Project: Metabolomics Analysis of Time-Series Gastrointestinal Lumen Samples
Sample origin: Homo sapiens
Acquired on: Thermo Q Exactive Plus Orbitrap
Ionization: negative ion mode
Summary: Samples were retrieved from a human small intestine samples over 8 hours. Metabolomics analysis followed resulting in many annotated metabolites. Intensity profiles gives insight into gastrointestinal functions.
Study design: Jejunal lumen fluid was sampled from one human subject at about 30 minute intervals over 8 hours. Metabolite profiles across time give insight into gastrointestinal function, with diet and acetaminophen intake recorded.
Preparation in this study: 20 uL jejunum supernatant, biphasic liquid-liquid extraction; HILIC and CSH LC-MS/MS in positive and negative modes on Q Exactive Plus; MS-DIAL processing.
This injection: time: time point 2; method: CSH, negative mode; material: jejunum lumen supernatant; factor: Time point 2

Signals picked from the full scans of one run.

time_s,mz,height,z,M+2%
664,212.9267,3.1e5,-,-
664,211.2257,3.1e5,-,-
664,363.2562,1.4e5,-,-
664,344.1345,4.3e5,-,-
664,469.2643,3.4e5,-,-
664,358.9450,2.5e5,-,-
664,508.9838,2.5e5,-,-
664,577.4133,2.4e5,-,-
664,426.9320,2.4e5,-,-
664,176.9824,2.3e5,-,-
664,819.6381,2.3e5,1,-
664,445.2202,2.0e5,-,-
664,405.3030,1.8e5,-,-
664,445.3525,1.7e5,-,-
664,777.5911,1.5e5,-,-
664,383.1736,1.4e5,-,-
664,336.9088,1.3e5,-,-
664,226.0534,8.3e4,-,-
664,1002.8069,7.8e4,-,-
664,455.0484,7.8e4,-,-
664,213.0148,7.5e4,-,-
664,220.9948,7.4e4,-,-
664,332.2693,6.6e4,-,-
664,382.9144,6.4e4,-,-
664,290.1755,6.1e4,-,-
665,450.3136,2.1e5,-,-
665,256.0821,1.6e5,-,-
665,356.2801,7.9e4,-,-
665,234.9807,7.6e4,-,-
665,145.0855,5.8e4,-,-
665,507.3726,3.8e5,-,-
665,891.6771,3.2e5,1,-
665,276.9421,3.0e5,-,-
665,619.4599,2.3e5,1,-
665,933.7246,2.1e5,1,-
665,483.3264,1.8e5,-,-
665,409.2438,1.4e5,-,-
665,831.6569,1.4e5,-,-
665,370.2427,1.4e5,-,-
665,495.0047,7.9e4,-,-
665,400.9814,7.8e4,-,-
665,359.9974,7.6e4,-,-
665,394.2616,7.0e4,-,-
665,240.1048,7.5e4,-,-
666,325.1834,2.6e5,-,-
666,126.0909,1.9e5,-,-
666,227.2007,8.3e4,-,-
666,216.9955,7.0e4,-,-
666,458.9409,5.6e4,-,-
666,420.3215,1.9e5,-,-
666,482.3322,1.4e5,-,-
666,225.1095,5.8e4,-,-
667,171.1013,1.6e5,-,-
667,270.9742,7.8e4,-,-
667,218.9624,7.2e4,-,-
667,418.9116,6.7e4,-,-
667,508.3727,6.1e4,-,-
667,511.0151,6.1e4,-,-
668,418.9660,1.5e5,-,-
668,278.9379,6.7e4,-,-
668,262.0201,2.3e5,-,-
668,373.0458,2.2e5,-,-
668,212.1025,1.5e5,-,-
668,160.9723,1.2e5,-,-
668,158.9703,9.0e4,-,-
669,417.3209,6.2e4,-,-
669,297.9967,5.5e4,-,-
669,314.9679,7.2e4,-,-
669,146.0233,6.9e4,-,-
669,398.9858,3.0e5,-,-
669,212.0449,1.2e5,-,-
669,396.9700,7.6e4,-,-
669,172.0965,6.4e4,-,-
669,214.0121,5.9e4,-,-
670,374.0127,2.0e5,-,-
670,242.9843,6.5e4,-,-
670,497.0007,1.6e5,-,-
670,138.0181,8.0e4,-,-
670,331.0356,5.8e4,-,-
671,154.9947,1.5e5,-,-
671,551.0304,1.3e5,-,-
671,286.9109,1.3e5,-,-
671,300.9114,8.1e4,-,-
672,363.2561,7.4e4,-,-
672,145.0856,6.9e4,-,-
672,334.1056,6.5e4,-,-
672,211.2261,2.6e5,-,-
672,212.9263,2.6e5,-,-
672,212.0393,1.3e5,-,-
672,213.0145,6.3e4,-,-
672,454.9530,6.3e4,-,-
673,381.0081,3.9e5,-,-
673,213.0197,1.6e5,-,-
673,234.9200,1.4e5,-,-
673,414.9977,1.3e5,-,-
673,185.0459,6.8e4,-,-
673,274.1804,5.8e4,-,-
673,137.0260,1.9e5,-,-
673,332.9945,1.9e5,-,-
673,136.9896,1.6e5,-,-
673,352.9768,1.4e5,-,-
673,262.9263,7.5e4,-,-
673,382.9144,5.9e4,-,-
673,391.1457,5.6e4,-,-
674,212.0995,1.9e5,-,-
674,292.8906,1.7e5,-,-
674,220.9948,7.8e4,-,-
674,318.9792,7.5e4,-,-
674,341.1266,7.4e4,-,-
674,143.0697,7.4e4,-,-
674,215.0807,7.2e4,-,-
674,388.9570,5.9e4,-,-
674,266.9623,1.8e5,-,-
674,226.0535,1.5e5,-,-
674,550.9723,8.3e4,-,-
675,118.9680,1.6e5,-,-
675,494.9199,1.3e5,-,-
675,396.9703,1.3e5,-,-
675,119.0235,6.7e4,-,-
675,225.1095,6.0e4,-,-
676,233.1539,7.5e4,-,-
676,382.9549,7.1e4,-,-
676,142.0217,7.5e4,-,-
676,125.0416,5.6e4,-,-
677,336.9089,7.7e4,-,-
677,158.9703,7.2e4,-,-
677,320.9702,5.9e4,-,-
677,297.1521,5.6e4,-,-
677,212.0960,2.9e5,-,-
677,118.0283,2.4e5,-,-
677,157.0104,1.4e5,-,-
677,482.9844,2.1e5,-,-
677,482.3316,1.5e5,-,-
677,332.2698,7.8e4,-,-
677,564.9875,6.8e4,-,-
677,157.0142,5.5e4,-,-
677,403.3054,5.5e4,-,-
678,155.9455,8.0e4,-,-
679,404.9505,8.2e4,-,-
679,183.0318,6.5e4,-,-
679,135.0343,3.2e5,-,-
679,141.0087,2.2e5,-,-
679,234.9808,7.6e4,-,-
679,184.9588,6.3e4,-,-
680,141.0473,2.7e5,-,-
680,141.0102,2.1e5,-,-
680,455.0492,7.1e4,-,-
680,233.9231,6.9e4,-,-
680,212.0482,2.1e5,-,-
680,234.9200,7.1e4,-,-
680,245.0671,6.8e4,-,-
680,300.0083,6.2e4,-,-
681,382.9142,7.6e4,-,-
681,215.0809,7.3e4,-,-
681,176.9823,1.9e5,-,-
681,146.0233,1.4e5,-,-
681,220.9949,7.2e4,-,-
681,248.9961,2.3e5,-,-
681,252.9463,6.4e4,-,-
681,145.0855,6.2e4,-,-
682,396.9294,1.5e5,-,-
682,213.0210,1.5e5,-,-
682,302.0876,1.3e5,-,-
682,280.9777,2.2e5,-,-
682,115.9191,1.7e5,-,-
682,223.0554,7.3e4,-,-
682,417.3213,5.9e4,-,-
683,416.9527,1.5e5,-,-
683,220.0190,1.3e5,-,-
683,143.0698,8.3e4,-,-
683,232.9784,7.8e4,-,-
683,212.0516,2.7e5,-,-
683,137.0260,2.0e5,-,-
683,245.0672,8.4e4,-,-
683,270.9744,5.8e4,-,-
684,262.0201,2.1e5,-,-
684,213.0891,1.8e5,-,-
684,494.9684,1.6e5,-,-
684,272.0951,1.7e5,-,-
684,225.1096,8.2e4,-,-
684,466.9725,7.6e4,-,-
684,394.2618,7.0e4,-,-
684,873.7032,6.7e4,-,-
684,402.9368,6.2e4,-,-
685,116.9269,1.9e5,-,-
685,176.9823,1.9e5,-,-
685,337.2353,1.5e5,-,-
685,363.2560,1.4e5,-,-
685,136.9897,1.3e5,-,-
685,166.9924,7.9e4,-,-
685,232.1694,7.6e4,-,-
685,302.9682,7.6e4,-,-
685,455.2486,7.2e4,-,-
685,256.2355,2.2e5,-,-
685,332.2701,5.7e4,-,-
686,507.3721,3.7e5,-,-
686,311.1678,3.4e5,-,-
686,368.2459,3.4e5,-,-
686,933.7249,2.6e5,1,-
686,619.4603,2.4e5,-,-
686,284.2669,2.2e5,-,-
686,465.3243,1.8e5,-,-
686,138.0181,1.5e5,-,-
686,1001.8041,1.4e5,-,-
686,240.1049,1.3e5,-,-
686,300.1254,1.2e5,-,-
686,403.3054,7.8e4,-,-
686,444.9836,7.1e4,-,-
686,409.2902,7.0e4,-,-
686,233.9230,6.5e4,-,-
686,325.1833,3.5e5,-,-
686,819.6376,2.9e5,1,-
686,379.2675,2.9e5,-,-
686,450.3136,2.8e5,-,-
686,537.0153,2.8e5,-,-
686,297.1521,1.3e5,-,-
686,306.9547,8.5e4,-,-
686,172.0965,7.8e4,-,-
686,705.5508,7.6e4,-,-
686,255.1528,7.1e4,-,-
686,391.1434,6.9e4,-,-
686,420.3218,2.2e5,-,-
686,508.9838,2.1e5,-,-
687,286.9110,6.9e4,-,-
687,173.1168,8.6e4,-,-
687,129.9743,7.0e4,-,-
687,391.4291,5.8e4,-,-
687,209.0658,5.5e4,-,-
688,274.1804,7.8e4,-,-
688,454.9537,7.8e4,-,-
688,146.0233,6.7e4,-,-
689,135.0343,2.9e5,-,-
689,212.0484,2.0e5,-,-
689,430.9677,1.7e5,-,-
689,262.9263,1.4e5,-,-
689,278.9381,5.9e4,-,-
689,232.9644,5.8e4,-,-
689,145.0855,5.6e4,-,-
689,215.0809,1.0e5,-,-
689,400.9812,7.8e4,-,-
690,494.9199,1.4e5,-,-
690,246.9802,7.6e4,-,-
690,396.9703,6.6e4,-,-
690,159.9742,3.9e5,-,-
690,119.0235,5.8e4,-,-
691,141.0094,2.6e5,-,-
691,550.9723,6.7e4,-,-
691,310.9012,5.9e4,-,-
691,125.0417,5.8e4,-,-
691,156.9795,1.9e5,-,-
691,198.9742,1.2e5,-,-
691,196.0237,7.3e4,-,-
691,455.0490,6.8e4,-,-
691,158.9769,5.4e4,-,-
691,427.0173,2.2e5,-,-
691,577.4135,1.6e5,-,-
691,409.2438,1.3e5,-,-
691,213.0147,1.0e5,-,-
691,483.3261,7.7e4,-,-
692,143.0697,7.5e4,-,-
692,564.9877,6.3e4,-,-
692,426.9809,4.1e5,-,-
692,224.0222,2.3e5,-,-
692,192.9572,1.7e5,-,-
692,455.2490,8.0e4,-,-
693,212.0547,3.4e5,-,-
693,359.9975,1.3e5,-,-
694,188.9704,1.2e5,-,-
694,146.0233,7.3e4,-,-
694,185.0458,6.2e4,-,-
694,468.9691,1.4e5,-,-
694,370.2429,6.8e4,-,-
694,495.0046,6.5e4,-,-
695,141.0091,2.4e5,-,-
695,213.0193,1.6e5,-,-
695,278.9382,7.5e4,-,-
695,470.0309,6.7e4,-,-
695,140.9849,3.1e5,-,-
695,445.3529,7.7e4,-,-
696,302.9682,6.5e4,-,-
696,220.9949,6.4e4,-,-
696,274.9709,5.9e4,-,-
696,306.0257,3.1e5,-,-
696,181.0080,2.0e5,-,-
696,143.9899,1.6e5,-,-
696,396.9706,1.4e5,-,-
696,330.9990,4.5e5,-,-
696,522.9997,2.6e5,-,-
696,388.0286,2.4e5,-,-
696,308.9510,7.7e4,-,-
696,300.9113,6.2e4,-,-
697,387.0615,1.8e5,-,-
697,466.9727,1.4e5,-,-
697,263.0119,2.4e5,-,-
697,292.8906,1.3e5,-,-
697,215.0808,1.1e5,-,-
697,434.9799,7.1e4,-,-
698,345.0145,4.1e5,-,-
698,494.9685,2.1e5,-,-
698,344.9293,2.1e5,-,-
698,302.0875,8.2e4,-,-
698,605.0033,8.1e4,-,-
698,508.9352,8.0e4,-,-
698,441.0333,5.4e4,-,-
698,129.9743,7.4e4,-,-
698,579.0038,6.2e4,-,-
699,359.0301,1.4e5,-,-
699,414.9974,1.3e5,-,-
699,495.0045,7.1e4,-,-
699,141.0102,2.5e5,-,-
699,248.9961,1.9e5,-,-
699,374.0127,1.9e5,-,-
699,277.0274,1.7e5,-,-
699,402.9368,5.7e4,-,-
700,173.9561,1.6e5,-,-
700,416.9526,8.0e4,-,-
700,536.9569,5.7e4,-,-
700,141.0218,2.7e5,-,-
700,439.2825,1.8e5,-,-
700,456.0162,1.3e5,-,-
700,232.9784,6.8e4,-,-
700,1001.8054,6.4e4,-,-
701,135.0343,2.7e5,-,-
701,137.0260,2.1e5,-,-
701,234.9200,1.5e5,-,-
701,215.0811,7.5e4,-,-
701,308.9510,7.4e4,-,-
701,306.9549,1.3e5,-,-
701,156.9426,5.8e4,-,-
701,252.9464,1.4e5,-,-
701,590.9876,8.2e4,-,-
701,262.9264,7.7e4,-,-
701,455.2491,7.3e4,-,-
701,455.0493,6.1e4,-,-
702,210.0585,2.9e5,-,-
702,551.0308,1.9e5,-,-
702,483.3266,1.7e5,-,-
702,166.9924,8.6e4,-,-
702,215.0671,7.6e4,-,-
702,480.9889,1.8e5,-,-
702,404.9502,7.2e4,-,-
703,564.9874,7.7e4,-,-
703,262.0202,1.7e5,-,-
703,409.2903,7.0e4,-,-
703,171.0185,6.4e4,-,-
704,362.9809,2.2e5,-,-
704,280.9777,1.9e5,-,-
704,157.0105,1.7e5,-,-
704,213.0891,1.5e5,-,-
704,368.2459,3.4e5,-,-
704,291.0429,3.4e5,-,-
704,297.1521,1.7e5,-,-
704,370.2430,1.7e5,-,-
704,394.2620,1.6e5,-,-
704,213.1360,1.5e5,-,-
704,350.9619,7.6e4,-,-
705,212.0550,4.2e5,-,-
705,405.3027,2.4e5,-,-
705,365.2662,2.3e5,-,-
705,220.0191,8.0e4,-,-
705,198.9743,7.6e4,-,-
705,232.1692,7.6e4,-,-
705,558.3267,7.4e4,-,-
705,819.6377,3.6e5,1,-
705,363.2564,2.9e5,-,-
705,359.1524,2.9e5,-,-
705,118.0283,2.7e5,-,-
705,272.0953,2.4e5,-,-
705,157.0855,2.2e5,-,-
705,225.1097,2.2e5,-,-
705,383.1737,2.2e5,-,-
705,226.0533,1.8e5,-,-
705,891.6768,7.6e4,-,-
705,255.1530,6.9e4,-,-
705,212.0961,3.5e5,-,-
705,281.2478,2.2e5,-,-
706,236.9704,3.7e5,-,-
706,212.9264,2.8e5,-,-
706,211.2263,2.6e5,-,-
706,212.0926,4.0e5,-,-
706,412.9656,3.0e5,-,-
706,213.1338,1.8e5,-,-
706,352.9768,9.2e4,-,-
706,142.0217,9.1e4,-,-
706,454.9537,8.7e4,-,-
707,194.9874,3.5e5,-,-
707,578.4158,9.0e4,-,-
707,360.1467,8.3e4,-,-
707,168.0288,5.5e4,-,-
707,262.9754,4.0e5,-,-
707,143.0197,3.9e5,-,-
707,330.9626,2.9e5,-,-
707,352.2121,1.8e5,-,-
707,239.1260,5.9e4,-,-
708,269.0876,3.9e5,-,-
708,256.0821,2.9e5,-,-
708,212.0518,2.7e5,-,-
708,137.0260,2.1e5,-,-
708,372.2743,1.8e5,-,-
708,209.0659,1.8e5,-,-
